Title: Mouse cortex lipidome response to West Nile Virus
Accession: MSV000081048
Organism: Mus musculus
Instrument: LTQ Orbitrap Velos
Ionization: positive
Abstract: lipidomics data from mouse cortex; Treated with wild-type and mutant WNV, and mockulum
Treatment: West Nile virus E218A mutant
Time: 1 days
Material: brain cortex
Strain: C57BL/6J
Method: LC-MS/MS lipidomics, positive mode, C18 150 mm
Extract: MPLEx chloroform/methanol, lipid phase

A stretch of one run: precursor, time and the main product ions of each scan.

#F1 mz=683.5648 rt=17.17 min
# m/z (Th), Rel. Int.
198.1177, 45.8
269.2071, 29.2
294.2700, 79.4
296.2144, 30.7
580.1762, 52.0
607.5145, 72.6
625.5745, 100.0
638.4315, 25.5
665.4913, 41.4
683.5750, 33.1

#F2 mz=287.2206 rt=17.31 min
# m/z (Th), Rel. Int.
97.0048, 2.9
177.0670, 100.0
256.2344, 3.0

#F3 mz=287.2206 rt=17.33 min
# m/z (Th), Rel. Int.
177.0128, 100.0
227.1345, 4.0
243.1902, 5.0
245.1646, 6.1
251.2141, 5.8
255.1772, 5.9
256.2433, 21.1
259.2734, 4.1
269.1201, 17.9
270.3368, 3.9

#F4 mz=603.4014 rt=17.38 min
# m/z (Th), Rel. Int.
265.2731, 3.8
518.3514, 100.0
544.2759, 3.0
545.4312, 26.9
585.4016, 5.7
586.2985, 2.0

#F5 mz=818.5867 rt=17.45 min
# m/z (Th), Rel. Int.
341.3326, 5.2
591.4644, 4.3
633.6793, 100.0
720.7236, 13.9
731.5992, 9.1
736.3423, 5.6
774.2756, 6.7
782.6003, 4.3
800.5348, 38.3
801.6117, 7.9

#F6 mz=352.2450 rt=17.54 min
# m/z (Th), Rel. Int.
142.0095, 16.0
165.1273, 100.0
193.1324, 40.0
194.0634, 57.5
210.2267, 53.9
240.1689, 40.5
267.1783, 29.8
282.2747, 20.5
334.3812, 94.8
335.4028, 72.7

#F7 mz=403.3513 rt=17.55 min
# m/z (Th), Rel. Int.
117.9000, 3.5
119.0856, 6.5
128.9535, 6.9
185.0785, 3.9
242.8573, 3.4
268.2930, 3.7
283.2628, 27.1
284.2659, 100.0
293.1172, 3.0
355.8264, 3.6

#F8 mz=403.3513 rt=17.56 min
# m/z (Th), Rel. Int.
283.3504, 34.4
284.2596, 100.0
329.2349, 49.8
340.3510, 26.2
357.3109, 11.9
358.3878, 50.7
367.3004, 11.8
371.2526, 10.6
385.2508, 85.4
386.2914, 7.9

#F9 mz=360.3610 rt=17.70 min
# m/z (Th), Rel. Int.
119.0492, 44.8
240.2103, 100.0
242.3059, 6.2
300.1501, 2.2

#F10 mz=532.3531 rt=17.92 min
# m/z (Th), Rel. Int.
431.2112, 23.4
487.2873, 100.0

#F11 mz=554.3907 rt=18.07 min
# m/z (Th), Rel. Int.
413.2761, 100.0
496.3530, 52.0
509.3838, 3.5
536.3245, 13.1
537.4020, 3.8

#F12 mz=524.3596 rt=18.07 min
# m/z (Th), Rel. Int.
104.1068, 5.8
124.9995, 3.7
184.0729, 100.0
185.0765, 34.7
186.0772, 23.8

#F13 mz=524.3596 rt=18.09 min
# m/z (Th), Rel. Int.
184.0027, 72.6
185.0044, 31.6
186.0043, 20.0
504.3626, 2.8
506.3931, 100.0
507.0498, 2.8

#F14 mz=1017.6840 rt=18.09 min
# m/z (Th), Rel. Int.
104.1068, 18.9
184.0729, 100.0
478.3281, 4.3
496.3387, 20.3
522.3543, 5.0

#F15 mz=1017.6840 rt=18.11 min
# m/z (Th), Rel. Int.
478.3813, 15.5
496.3832, 88.2
504.3698, 10.5
510.4184, 8.1
522.3893, 100.0
536.4979, 6.6
625.5133, 44.8
679.5337, 5.4
958.7308, 2.3

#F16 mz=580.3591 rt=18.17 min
# m/z (Th), Rel. Int.
184.0056, 100.0
439.3286, 8.6
477.2309, 5.8
522.4538, 17.0
550.1888, 10.6
562.4843, 5.7
571.3681, 4.7

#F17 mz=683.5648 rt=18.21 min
# m/z (Th), Rel. Int.
172.1166, 33.5
198.1017, 28.8
228.0274, 41.3
280.1660, 59.1
294.1917, 98.7
354.2723, 33.5
607.5585, 54.9
625.4485, 100.0
633.4146, 50.4
665.4196, 38.5

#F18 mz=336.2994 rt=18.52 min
# m/z (Th), Rel. Int.
173.0142, 14.8
191.2423, 18.1
226.1987, 24.6
249.0120, 22.1
250.9869, 14.9
290.9228, 36.0
294.2038, 15.7
318.2389, 79.1
319.2876, 100.0
336.2957, 43.1

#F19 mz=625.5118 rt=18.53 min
# m/z (Th), Rel. Int.
108.0626, 6.2
128.9531, 9.8
184.0727, 100.0
185.0761, 23.7
211.0949, 6.5
260.0346, 6.7
286.3444, 6.1
393.1581, 6.3
484.3375, 9.9
599.3072, 6.5

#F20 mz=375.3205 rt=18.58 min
# m/z (Th), Rel. Int.
125.0100, 16.5
135.0506, 11.7
142.0522, 28.5
155.0102, 32.3
171.0465, 19.5
172.0431, 81.6
173.0809, 14.4
188.0880, 100.0
216.0984, 35.6
217.0957, 33.3

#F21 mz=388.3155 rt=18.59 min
# m/z (Th), Rel. Int.
207.1108, 13.2
229.1964, 8.7
267.3161, 11.0
303.3696, 16.3
309.2678, 10.2
325.1924, 50.4
342.2121, 10.0
343.2726, 100.0
346.1644, 11.2
371.3375, 42.7

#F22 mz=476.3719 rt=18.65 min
# m/z (Th), Rel. Int.
415.2303, 100.0
416.1826, 2.9
417.2581, 2.3
433.2318, 80.9
434.1067, 3.0
458.2347, 19.6
459.2467, 3.9
476.3659, 29.0

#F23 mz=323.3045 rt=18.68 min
# m/z (Th), Rel. Int.
175.2208, 10.3
211.1300, 11.2
231.1849, 5.2
237.1166, 5.4
252.1129, 4.5
267.1842, 6.4
278.2217, 100.0
287.2514, 7.2
288.2833, 4.6
305.1960, 41.6

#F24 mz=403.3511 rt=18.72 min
# m/z (Th), Rel. Int.
117.0699, 16.4
119.0852, 4.8
159.9417, 4.2
216.7985, 3.3
217.2038, 3.2
232.2006, 4.2
261.0153, 3.3
268.3001, 8.9
283.2627, 29.8
284.2659, 100.0

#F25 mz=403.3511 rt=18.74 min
# m/z (Th), Rel. Int.
273.2815, 6.1
283.2544, 49.0
284.3080, 100.0
329.1119, 21.6
340.2496, 8.4
358.2238, 4.8
367.1846, 5.5
371.2843, 9.5
385.2800, 48.2
386.4265, 15.0

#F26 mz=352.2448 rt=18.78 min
# m/z (Th), Rel. Int.
136.1273, 11.6
194.1405, 12.6
210.0098, 9.4
237.2641, 9.4
282.1172, 13.4
293.3340, 15.8
317.2355, 42.1
320.8272, 11.5
324.2389, 22.5
335.3323, 100.0

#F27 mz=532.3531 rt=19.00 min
# m/z (Th), Rel. Int.
389.2726, 18.1
390.3048, 17.6
391.3131, 86.9
431.2425, 19.8
487.2731, 100.0
514.3310, 11.9

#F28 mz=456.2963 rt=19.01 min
# m/z (Th), Rel. Int.
98.9063, 2.0
184.0721, 5.5
199.0559, 2.1
284.2829, 4.5
313.2727, 31.2
314.2753, 20.6
315.2788, 100.0
395.2403, 2.5

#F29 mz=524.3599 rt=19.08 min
# m/z (Th), Rel. Int.
183.9852, 14.1
185.0884, 7.1
186.0402, 5.9
463.2153, 17.0
504.4108, 4.1
505.7078, 5.5
506.3852, 100.0

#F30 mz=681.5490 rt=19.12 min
# m/z (Th), Rel. Int.
280.2458, 5.8
292.2458, 21.3
294.1414, 5.3
310.2174, 6.4
354.2964, 5.9
605.3597, 5.6
622.5223, 6.6
623.5098, 100.0
663.3687, 13.0
672.6697, 10.7
